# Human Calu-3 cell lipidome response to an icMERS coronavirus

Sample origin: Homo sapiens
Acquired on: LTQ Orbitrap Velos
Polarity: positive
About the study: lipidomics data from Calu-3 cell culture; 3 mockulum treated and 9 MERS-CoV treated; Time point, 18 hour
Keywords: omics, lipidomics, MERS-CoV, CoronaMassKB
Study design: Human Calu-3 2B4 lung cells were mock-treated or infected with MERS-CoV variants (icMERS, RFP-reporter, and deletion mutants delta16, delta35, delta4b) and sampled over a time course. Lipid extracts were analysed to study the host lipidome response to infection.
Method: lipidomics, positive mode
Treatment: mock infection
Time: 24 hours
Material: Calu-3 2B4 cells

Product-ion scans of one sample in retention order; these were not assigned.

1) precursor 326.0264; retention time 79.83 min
[266.0215,100%]
[308.2328,49%]
[267.0267,35%]
[307.3150,26%]
[309.2389,14%]
[180.8620,9%]
[279.3037,8%]
[237.2470,8%]
[251.2511,6%]
[183.1339,6%]
[193.0478,6%]
[268.0686,5%]
[283.2472,5%]
[290.2462,5%]
[241.0569,5%]
[291.2672,5%]

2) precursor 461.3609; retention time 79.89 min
[149.0235,100%]
[222.9776,16%]
[255.1205,15%]
[179.0264,9%]
[401.2490,9%]
[195.0997,9%]
[95.0854,8%]
[387.2290,7%]
[329.1920,7%]
[441.0046,6%]
[446.8851,6%]
[344.2068,6%]
[199.0474,6%]
[93.0412,6%]
[373.2481,6%]
[169.9903,5%]
[92.9490,5%]
[341.8092,5%]

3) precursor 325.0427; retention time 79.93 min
[265.0589,100%]
[307.2392,86%]
[306.2458,24%]
[267.1664,24%]
[266.0655,24%]
[181.0240,13%]
[264.3295,11%]
[237.0831,11%]
[283.1600,11%]
[251.2366,9%]
[308.1517,7%]
[243.1459,7%]
[193.1550,6%]
[211.2281,6%]
[137.0404,5%]
[177.1901,5%]
[281.2623,4%]
[279.3081,4%]

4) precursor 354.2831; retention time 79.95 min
[103.0024,100%]
[175.0753,40%]
[337.2478,31%]
[336.2039,27%]
[294.1815,5%]
[296.1962,4%]
[295.1564,4%]

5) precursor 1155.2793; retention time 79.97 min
[1137.9270,100%]
[1137.1290,72%]
[1070.7249,64%]
[1111.0245,43%]
[1096.0344,43%]
[1123.7921,41%]
[1120.0906,41%]
[1112.0201,34%]
[1073.5913,32%]
[1113.9408,29%]
[1013.6140,28%]
[887.7406,27%]
[1116.2649,27%]
[1075.5574,23%]
[1138.5499,22%]
[352.3399,21%]
[828.8021,19%]
[912.9697,18%]

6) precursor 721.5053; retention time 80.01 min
[703.6340,100%]
[184.0136,90%]
[661.5828,69%]
[702.8495,54%]
[704.5591,39%]
[663.5269,39%]
[685.6965,37%]
[636.3129,30%]
[659.6555,23%]
[637.2821,22%]
[639.3636,21%]
[679.6516,20%]
[599.3270,19%]
[437.3972,18%]
[591.4332,17%]
[469.4489,16%]
[597.6394,14%]
[615.3541,13%]

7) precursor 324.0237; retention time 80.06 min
[264.9872,100%]
[264.0034,44%]
[222.9769,19%]

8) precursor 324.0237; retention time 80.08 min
[263.9438,100%]
[306.2343,97%]
[305.2269,67%]
[264.9743,64%]
[307.1588,31%]
[179.9759,24%]
[266.1176,20%]
[178.9937,16%]
[281.1873,13%]
[262.2579,13%]
[239.0548,12%]
[282.2654,9%]
[261.2470,9%]
[288.2125,8%]
[296.3440,7%]
[236.2749,7%]
[178.1480,7%]
[209.1985,7%]

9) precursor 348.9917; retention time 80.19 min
[288.9833,100%]
[184.9849,84%]
[104.9922,82%]
[123.0803,62%]
[331.2586,51%]
[331.1834,42%]
[193.0815,39%]
[98.1294,37%]
[320.7144,37%]
[241.7807,36%]
[238.2227,35%]
[167.8295,33%]
[319.0557,33%]
[268.2614,32%]
[97.9220,31%]

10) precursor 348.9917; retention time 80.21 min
[331.2914,100%]
[289.2077,28%]
[291.2092,27%]
[267.0284,17%]
[261.2964,16%]
[271.1411,14%]
[187.0476,14%]
[313.2501,14%]
[332.3081,10%]
[179.0803,8%]
[307.1718,8%]
[123.1434,8%]
[191.1758,8%]
[195.1613,7%]
[308.0034,6%]
[247.1854,6%]
[275.2210,6%]
[305.2876,6%]

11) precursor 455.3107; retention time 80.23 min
[437.3191,100%]
[395.3091,38%]
[315.1509,31%]
[397.2028,27%]
[438.4100,25%]
[373.0125,23%]
[367.2837,18%]
[325.1982,16%]
[371.1222,15%]
[329.2413,15%]
[419.2683,14%]
[396.2066,14%]
[359.0722,12%]
[381.2357,12%]
[323.2401,12%]
[370.1241,11%]
[413.3180,11%]
[281.1531,10%]

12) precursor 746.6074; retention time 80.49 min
[184.0216,100%]
[605.6779,77%]
[703.5875,51%]
[728.7521,15%]
[729.6829,15%]
[688.8308,8%]
[661.3427,5%]
[727.7311,5%]
[704.6217,5%]
[686.5468,4%]

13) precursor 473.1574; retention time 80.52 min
[417.2192,100%]
[195.0362,71%]
[237.0830,50%]
[361.1573,25%]
[296.9424,8%]
[116.9678,7%]
[104.9922,7%]
[103.0755,6%]

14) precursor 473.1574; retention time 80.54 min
[237.0482,100%]
[417.2595,77%]
[455.4236,24%]
[413.1796,18%]
[415.2777,11%]
[195.0334,9%]
[456.3649,9%]
[454.3805,8%]
[385.3593,5%]
[437.4180,5%]

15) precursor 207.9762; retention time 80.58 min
[190.0912,100%]
[191.0482,45%]
[165.0374,44%]
[166.0461,40%]
[148.0728,27%]
[180.1308,24%]
[121.0683,18%]
[166.9896,18%]
[189.1676,17%]
[150.1989,12%]
[126.1205,12%]
[162.0976,9%]
[164.0073,9%]
[110.1159,9%]
[123.0290,8%]
[121.9991,7%]
[193.1540,6%]
[127.9642,5%]

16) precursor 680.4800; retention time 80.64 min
[662.6865,100%]
[663.5505,34%]
[595.2158,34%]
[622.3230,32%]
[661.9073,24%]
[621.3751,22%]
[624.6191,21%]
[623.1307,18%]
[620.5151,15%]
[636.3969,12%]
[672.5499,11%]
[619.6204,10%]
[354.1525,8%]
[598.3977,8%]
[596.3578,8%]
[603.5127,8%]
[590.7456,7%]
[645.6357,7%]

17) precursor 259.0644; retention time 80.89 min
[217.0442,100%]
[241.1411,73%]
[242.1683,29%]
[203.1289,22%]
[240.1455,17%]
[199.1464,14%]
[177.1420,13%]
[156.9124,13%]
[163.1066,10%]
[171.1617,10%]
[90.0866,10%]
[229.2345,9%]
[149.0580,9%]
[231.2530,8%]
[213.0521,8%]
[201.0250,7%]
[215.1080,7%]
[211.2657,6%]

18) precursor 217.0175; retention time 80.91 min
[157.0445,100%]
[199.0721,51%]
[173.1572,45%]
[155.0366,32%]
[175.1342,18%]
[59.0749,11%]
[157.9976,9%]
[200.1431,9%]
[115.0917,7%]
[181.0246,6%]
[111.0781,5%]
[189.2285,5%]
[176.0560,5%]
[114.1084,4%]

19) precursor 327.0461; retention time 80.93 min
[266.9868,100%]
[224.9791,71%]
[223.9949,37%]
[267.0112,21%]
[249.9742,16%]
[98.9840,13%]
[266.0056,12%]
[233.0367,9%]
[267.9939,7%]
[153.0697,4%]

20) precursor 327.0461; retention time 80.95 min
[267.0413,100%]
[309.2237,33%]
[250.9933,26%]
[245.1872,10%]
[197.1404,9%]
[285.2252,7%]
[253.2595,7%]
[239.1697,6%]
[266.1119,5%]
[268.1591,5%]
[133.0255,5%]
[269.0909,4%]

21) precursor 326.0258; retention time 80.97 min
[265.9862,100%]
[266.9870,37%]
[308.2092,34%]
[307.1840,21%]
[309.2441,12%]
[265.0531,8%]
[268.0915,6%]
[251.1412,4%]

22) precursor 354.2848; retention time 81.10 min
[102.9662,100%]
[175.0711,46%]
[337.2365,36%]
[336.1837,23%]
[294.2431,4%]

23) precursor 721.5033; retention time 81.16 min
[703.6750,100%]
[661.3597,96%]
[184.0010,74%]
[663.5849,51%]
[704.5477,39%]
[679.5930,29%]
[702.6149,26%]
[662.5802,25%]
[640.2272,24%]
[636.2079,24%]
[597.6637,23%]
[639.3330,17%]
[637.1820,15%]
[485.4108,14%]
[615.3446,13%]
[686.6982,13%]
[493.5214,12%]
[647.5298,11%]

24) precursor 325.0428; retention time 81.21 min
[264.9846,100%]
[307.2180,91%]
[265.9836,29%]
[267.1054,27%]
[306.1894,21%]
[180.9849,11%]
[251.1501,9%]
[283.1696,9%]
[289.3171,9%]
[237.1730,8%]
[281.2549,7%]
[264.0845,7%]
[279.2214,6%]
[243.0461,6%]
[179.0544,6%]
[308.3156,5%]
[192.9375,5%]
[263.2319,5%]

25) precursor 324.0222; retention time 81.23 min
[306.2313,100%]
[305.2266,83%]
[264.0381,79%]
[265.0191,58%]
[307.2761,37%]
[263.1830,24%]
[266.0022,18%]
[179.0281,18%]
[239.1035,15%]
[289.2743,13%]
[282.2196,11%]
[288.2311,9%]
[180.0900,9%]
[164.9573,8%]
[279.1729,8%]
[249.2205,7%]
[236.2463,7%]
[267.3082,7%]

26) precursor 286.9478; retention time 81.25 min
[104.9328,100%]
[269.1859,54%]
[268.1719,26%]
[228.9757,25%]
[227.1099,25%]
[205.0370,19%]
[177.0529,19%]
[213.0954,14%]
[270.2322,12%]
[226.1778,11%]
[155.0317,10%]
[245.0665,10%]
[175.1533,9%]
[251.2348,9%]
[243.0677,8%]
[225.1476,8%]
[243.9948,8%]
[223.2395,8%]

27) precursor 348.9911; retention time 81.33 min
[331.2584,100%]
[289.2596,30%]
[266.9775,27%]
[291.1756,18%]
[332.2654,14%]
[261.1953,12%]
[307.0801,11%]
[251.0844,10%]
[248.9769,10%]
[305.2295,9%]
[313.2069,8%]
[235.2982,7%]
[211.0716,6%]
[187.0810,6%]
[275.2492,6%]
[263.9634,6%]
[189.0355,6%]
[213.8923,5%]

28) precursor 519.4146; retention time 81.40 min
[501.4622,100%]
[461.2260,38%]
[459.1280,33%]
[434.0717,15%]
[435.0896,14%]
[460.1083,13%]
[502.3391,13%]
[255.1305,9%]
[445.4294,9%]
[437.1734,9%]
[405.2885,7%]
[457.4678,7%]
[483.4918,7%]
[179.0614,7%]
[475.7526,7%]
[503.0109,7%]
[469.5059,7%]
[438.1141,6%]

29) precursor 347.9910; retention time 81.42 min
[330.2181,100%]
[288.1180,47%]
[329.2886,45%]
[306.1485,27%]
[331.2281,23%]
[289.1726,20%]
[304.2355,19%]
[320.0760,16%]
[290.1617,13%]
[151.1315,13%]
[303.0959,13%]
[305.0872,12%]
[205.0836,12%]
[340.1527,11%]
[259.2589,8%]
[292.2286,8%]
[219.1714,8%]
[302.2069,7%]

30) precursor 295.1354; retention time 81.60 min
[277.2118,100%]
[235.1998,27%]
[237.1666,25%]
[278.1985,18%]
[179.0221,17%]
[221.2048,10%]
[259.2732,9%]
[253.0692,9%]
[123.1056,8%]
[267.2934,8%]
[276.2507,8%]
[239.1722,6%]
[193.1919,6%]
[134.9494,6%]
[209.2234,5%]
[207.1170,5%]
[241.2678,5%]
[181.1176,5%]

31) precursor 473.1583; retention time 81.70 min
[417.2191,100%]
[195.0361,68%]
[237.0829,58%]
[361.1578,27%]
[296.9444,8%]
[103.0748,7%]
[181.0827,6%]
[104.9922,6%]
[399.1920,4%]
[332.2477,4%]

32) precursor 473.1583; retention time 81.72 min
[237.0386,100%]
[417.2579,81%]
[455.3966,23%]
[415.1837,16%]
[413.3592,12%]
[454.5064,9%]
[194.9767,8%]
[456.4103,7%]
[437.2196,6%]
[391.0229,5%]
[412.6669,5%]
[385.3710,5%]
[388.3504,5%]

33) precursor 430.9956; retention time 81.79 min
[98.9840,100%]
[311.2946,37%]
[104.9921,33%]
[208.9534,14%]
[312.2982,10%]
[210.9506,7%]

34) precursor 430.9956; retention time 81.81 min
[320.9200,100%]
[413.3493,77%]
[318.8729,66%]
[311.3015,42%]
[349.0752,35%]
[373.1512,33%]
[412.4380,29%]
[371.2312,28%]
[237.1202,24%]
[312.3407,20%]
[208.9004,19%]
[414.3443,18%]
[104.9345,16%]
[395.3751,16%]
[343.1356,11%]
[211.0035,10%]
[370.2213,9%]
[372.2295,9%]

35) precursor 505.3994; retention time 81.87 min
[487.4027,100%]
[445.2827,46%]
[497.0780,32%]
[488.3833,30%]
[447.2324,25%]
[423.1888,14%]
[463.2945,14%]
[421.0564,11%]
[417.3672,9%]
[469.4105,8%]
[448.1924,8%]
[419.8363,8%]
[461.3109,7%]
[477.5359,6%]
[371.0678,5%]
[431.4018,5%]
[446.0185,5%]
[489.2720,5%]

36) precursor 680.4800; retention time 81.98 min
[662.6182,100%]
[663.6332,61%]
[624.4814,54%]
[620.3411,36%]
[595.4709,35%]
[621.2831,30%]
[622.4621,28%]
[623.3163,23%]
[603.3156,19%]
[671.5035,16%]
[598.5558,12%]
[604.6468,12%]
[608.3967,9%]
[546.6265,9%]
[597.6772,8%]
[645.4790,8%]
[568.5397,8%]
[521.1940,8%]

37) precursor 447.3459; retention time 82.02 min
[289.1564,100%]
[141.0930,82%]
[307.2028,40%]
[85.0401,26%]
[99.0462,20%]
[148.9916,7%]
[288.0438,4%]
[429.3800,4%]

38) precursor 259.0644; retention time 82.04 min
[241.1346,100%]
[217.0011,100%]
[156.9351,45%]
[242.2177,36%]
[199.1487,33%]
[215.1604,16%]
[185.2223,14%]
[181.1631,13%]
[174.0521,12%]
[216.1853,11%]
[200.1053,10%]
[201.0817,10%]
[139.0798,9%]
[163.0546,8%]
[203.2597,8%]
[161.0508,6%]
[123.0814,6%]
[62.9034,6%]

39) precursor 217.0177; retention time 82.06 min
[157.0348,100%]
[173.0418,62%]
[199.0667,46%]
[155.0497,45%]
[157.9712,14%]
[175.1038,14%]
[173.9936,12%]
[176.0611,11%]
[129.1098,11%]
[59.0517,8%]
[189.1919,8%]
[200.1874,8%]
[121.0773,5%]
[183.0585,4%]
[161.1244,4%]

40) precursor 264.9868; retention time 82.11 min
[222.9769,100%]
[264.9870,48%]
[223.9783,27%]
[221.9929,7%]
[224.9789,4%]

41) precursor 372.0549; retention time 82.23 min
[228.9015,100%]
[315.0113,27%]
[138.9928,12%]
[120.9822,6%]

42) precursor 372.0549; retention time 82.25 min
[314.0552,100%]
[354.3614,12%]
[315.0511,12%]
[355.2094,9%]
[312.1869,6%]
[313.3853,6%]
[353.4340,6%]
[289.9846,5%]
[290.9487,5%]
[287.0353,4%]

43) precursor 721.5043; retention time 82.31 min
[703.6787,100%]
[661.6980,56%]
[184.0027,48%]
[663.2164,40%]
[704.7112,29%]
[702.6114,25%]
[677.6423,24%]
[685.3221,21%]
[637.1896,18%]
[636.1248,17%]
[679.7226,17%]
[469.5252,17%]
[678.7667,14%]
[597.7193,13%]
[595.2267,13%]
[547.6309,13%]
[451.3658,11%]
[639.4930,11%]

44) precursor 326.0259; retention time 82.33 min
[266.0006,100%]
[308.2378,29%]
[267.0863,25%]
[307.2787,24%]
[309.2917,24%]
[265.1289,11%]
[181.0996,7%]
[251.1372,6%]
[237.2159,5%]
[241.0859,5%]
[268.2290,4%]
[283.1353,4%]
[284.2409,4%]

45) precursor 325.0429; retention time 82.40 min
[265.0415,100%]
[307.3115,78%]
[267.0775,31%]
[266.0526,24%]
[289.2827,15%]
[193.1791,12%]
[251.2159,11%]
[243.1180,8%]
[181.0750,7%]
[282.2477,7%]
[279.2952,7%]
[283.2285,7%]
[179.1051,7%]
[263.2986,6%]
[137.0747,5%]
[237.2188,5%]
[293.2358,5%]
[177.1605,5%]

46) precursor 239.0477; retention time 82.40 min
[196.0396,100%]
[197.0407,62%]
[179.0270,57%]
[195.0361,43%]
[116.9679,43%]
[138.0005,36%]
[180.9949,23%]
[117.9712,20%]
[162.0004,17%]
[182.1541,12%]
[222.1860,4%]

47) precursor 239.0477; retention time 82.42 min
[179.0241,100%]
[196.0306,92%]
[197.0301,59%]
[221.1719,52%]
[195.0113,44%]
[222.2151,16%]
[182.1841,11%]
[133.0642,9%]
[178.1651,9%]
[181.1376,7%]
[193.2036,7%]

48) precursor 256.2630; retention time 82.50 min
[239.1143,100%]
[238.1708,87%]
[196.1282,57%]
[198.2074,22%]
[214.1216,21%]
[182.2122,15%]
[136.9617,13%]
[175.1662,11%]
[220.1768,11%]
[128.0355,9%]
[197.1432,8%]
[228.0273,8%]
[124.9837,8%]
[110.0923,7%]
[123.0578,7%]
[221.1723,7%]
[173.9928,7%]
[112.0320,6%]

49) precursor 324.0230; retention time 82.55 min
[264.0216,100%]
[306.1680,84%]
[264.9746,64%]
[305.1971,60%]
[307.2646,27%]
[263.1643,23%]
[179.9257,20%]
[282.0290,18%]
[278.2231,16%]
[239.0775,14%]
[179.0292,12%]
[279.1748,12%]
[265.9322,12%]
[287.2990,10%]
[289.1832,9%]
[209.1658,8%]
[165.1171,8%]
[266.9611,8%]

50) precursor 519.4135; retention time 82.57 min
[501.4604,100%]
[459.2252,59%]
[461.2226,27%]
[502.4741,18%]
[473.4796,16%]
[434.0335,15%]
[437.2548,14%]
[445.3380,14%]
[435.0414,13%]
[475.4404,12%]
[457.5266,11%]
[255.2051,10%]
[478.4668,8%]
[387.3424,8%]
[460.2220,6%]
[331.1998,6%]
[195.0708,5%]
[462.1974,5%]

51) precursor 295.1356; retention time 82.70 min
[179.0267,100%]
[277.2093,59%]
[277.1386,46%]
[235.1291,45%]
[138.0000,42%]
[237.1089,39%]
[207.0993,35%]
[178.9749,29%]
[180.9174,27%]
[221.1165,26%]
[137.1066,26%]
[162.0014,20%]
[149.1330,20%]
[249.2244,16%]
[237.1428,16%]

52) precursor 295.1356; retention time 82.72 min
[277.2286,100%]
[234.9962,25%]
[237.0871,22%]
[278.2092,15%]
[179.0227,10%]
[253.1694,8%]
[221.2459,7%]
[207.1193,7%]
[267.2703,7%]
[259.1800,6%]
[123.0606,6%]
[235.9740,6%]
[177.1144,5%]
[249.1033,5%]
[125.0623,5%]
[251.1379,5%]
[137.0831,4%]
[239.1588,4%]

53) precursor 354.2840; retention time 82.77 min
[102.9894,100%]
[175.0244,55%]
[337.2071,30%]
[336.2285,25%]
[294.2274,7%]

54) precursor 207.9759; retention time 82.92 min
[190.1358,100%]
[165.8033,86%]
[191.0251,64%]
[137.9361,50%]
[166.9417,49%]
[189.1644,48%]
[149.0239,36%]
[193.1187,26%]
[162.1922,24%]
[123.1032,21%]
[180.1245,21%]
[124.1359,21%]
[125.1310,19%]
[135.1328,18%]
[107.9578,17%]
[148.0809,14%]
[146.9889,10%]
[111.0385,9%]

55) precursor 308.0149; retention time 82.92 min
[266.9897,100%]
[224.9790,24%]
[290.1747,21%]
[178.0273,5%]

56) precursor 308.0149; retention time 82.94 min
[290.3444,100%]
[267.0864,74%]
[289.2971,63%]
[248.2032,53%]
[291.1991,49%]
[250.2833,24%]
[178.0955,24%]
[249.2079,21%]
[264.2640,17%]
[247.2176,14%]
[234.2278,13%]
[272.1403,12%]
[266.0954,12%]
[265.1660,11%]
[220.1824,11%]
[251.3030,10%]
[235.2675,10%]
[231.2722,8%]

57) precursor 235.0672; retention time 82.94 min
[193.0206,100%]
[132.9630,24%]
[156.9995,22%]
[114.9525,11%]
[235.0701,5%]
[179.1064,5%]

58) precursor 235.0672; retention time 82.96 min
[193.0024,100%]
[217.1913,40%]
[175.1053,15%]
[207.1954,6%]
[189.2301,5%]
[179.1606,5%]
[177.0553,5%]

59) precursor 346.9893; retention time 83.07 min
[104.9922,100%]
[286.9804,27%]
[249.2327,18%]
[195.0451,18%]
[161.0185,17%]
[207.9628,17%]
[162.9977,16%]
[202.2056,16%]
[205.0222,16%]
[215.8950,15%]
[219.8163,15%]
[114.0367,15%]
[116.0838,15%]

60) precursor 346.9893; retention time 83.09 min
[329.2523,100%]
[289.0550,40%]
[287.1257,33%]
[187.0321,18%]
[288.0368,18%]
[305.1323,18%]
[330.2846,17%]
[265.0195,17%]
[262.0680,16%]
[285.2013,15%]
[261.3000,15%]
[270.8475,15%]
[221.1878,15%]
[193.1242,14%]
[272.0053,14%]
[291.2021,13%]
[120.9639,12%]
[318.2721,12%]

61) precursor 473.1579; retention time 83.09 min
[195.0361,100%]
[417.2190,56%]
[361.1560,54%]
[237.0831,27%]
[116.9680,16%]
[296.9420,10%]
[305.0945,10%]
[104.9925,9%]
[103.0754,7%]
[385.2186,5%]
[319.1073,5%]
[306.1645,5%]
[122.8570,5%]
[407.8102,4%]
[334.8084,4%]
[159.1796,4%]

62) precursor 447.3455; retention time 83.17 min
[289.0684,100%]
[141.0195,91%]
[307.1497,39%]
[85.0323,26%]
[99.0397,22%]
[148.9326,9%]
[429.4107,6%]

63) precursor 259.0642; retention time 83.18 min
[216.9656,100%]
[241.1221,75%]
[156.9199,33%]
[242.1375,32%]
[199.1093,21%]
[215.1611,16%]
[176.9935,16%]
[240.1853,11%]
[201.1856,11%]
[216.1978,10%]
[223.2104,9%]
[203.1037,8%]
[175.1050,8%]
[123.0453,7%]
[171.1767,7%]
[174.0838,7%]
[213.2403,7%]
[231.2482,5%]

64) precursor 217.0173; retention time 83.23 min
[157.0704,100%]
[173.0253,60%]
[155.0452,36%]
[199.0429,29%]
[175.0884,13%]
[114.0957,9%]
[157.8841,7%]
[159.1253,6%]
[114.9888,6%]
[200.0649,6%]
[110.9939,6%]
[161.2094,5%]
[121.1215,5%]

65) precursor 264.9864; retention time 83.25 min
[247.2241,100%]
[205.1480,14%]
[123.0622,10%]
[237.2191,8%]
[177.1572,8%]
[207.1559,8%]
[109.0839,7%]
[95.1021,7%]
[137.0822,7%]
[149.1784,7%]
[163.1341,6%]
[151.1648,6%]
[165.1930,6%]
[135.1407,6%]
[111.1060,5%]
[248.1157,5%]
[223.1908,5%]
[219.2092,4%]

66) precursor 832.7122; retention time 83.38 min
[184.0413,100%]
[814.7618,24%]
[773.5896,15%]
[815.8286,12%]
[772.6267,11%]
[774.5712,11%]
[747.7792,10%]
[355.1590,7%]
[789.8029,6%]
[561.6230,5%]
[788.6609,5%]
[796.8949,5%]
[745.7147,5%]
[535.6768,4%]
[727.1519,4%]
[185.1942,4%]

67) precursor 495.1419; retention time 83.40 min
[259.0649,100%]
[439.2032,37%]
[383.1401,9%]

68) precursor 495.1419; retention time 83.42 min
[259.0013,100%]
[439.1919,79%]
[477.4087,17%]
[435.3894,9%]
[476.4661,8%]
[413.2725,6%]
[383.1059,5%]
[437.2736,4%]

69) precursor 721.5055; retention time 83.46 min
[703.7504,100%]
[184.0734,59%]
[661.6472,54%]
[702.9805,51%]
[663.2390,49%]
[636.3768,26%]
[597.7204,21%]
[704.5968,20%]
[533.6125,19%]
[637.1794,19%]
[660.8433,18%]
[639.4575,17%]
[685.6266,16%]
[537.6070,16%]
[684.8644,15%]
[679.5956,15%]
[705.5742,15%]
[640.4990,14%]

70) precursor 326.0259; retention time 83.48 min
[266.0145,100%]
[308.2463,42%]
[267.0689,36%]
[307.3683,19%]
[309.3036,14%]
[265.1415,10%]
[284.1983,5%]
[268.1936,5%]
[281.2286,5%]
[244.1374,5%]
[193.1041,4%]

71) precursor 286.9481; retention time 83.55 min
[104.9483,100%]
[269.2097,50%]
[229.0829,22%]
[205.1184,20%]
[268.2452,17%]
[227.0775,11%]
[213.1924,11%]
[177.0957,10%]
[245.1137,8%]
[212.1357,7%]
[228.0719,7%]
[226.1797,6%]
[105.8933,6%]
[155.1446,6%]
[244.1259,5%]
[241.1867,5%]
[195.1288,5%]
[185.2247,4%]

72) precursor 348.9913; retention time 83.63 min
[184.9857,100%]
[104.9921,74%]
[288.9837,64%]
[109.1010,39%]
[331.2247,29%]
[295.2397,26%]
[345.9055,24%]
[171.1566,24%]
[284.9463,24%]
[331.1753,24%]
[157.1409,23%]
[111.8536,19%]

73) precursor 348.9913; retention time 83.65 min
[331.2483,100%]
[267.0457,48%]
[289.1368,42%]
[291.1985,29%]
[261.2441,15%]
[340.7005,15%]
[179.0731,14%]
[305.2450,14%]
[330.3094,13%]
[249.2339,13%]
[332.2065,13%]
[277.2108,12%]
[307.1932,11%]
[303.2640,10%]
[233.1047,10%]
[195.2280,9%]
[193.0725,9%]
[137.0550,9%]

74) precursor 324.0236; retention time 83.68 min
[264.9872,100%]
[222.9767,41%]
[264.0034,41%]
[239.0003,4%]
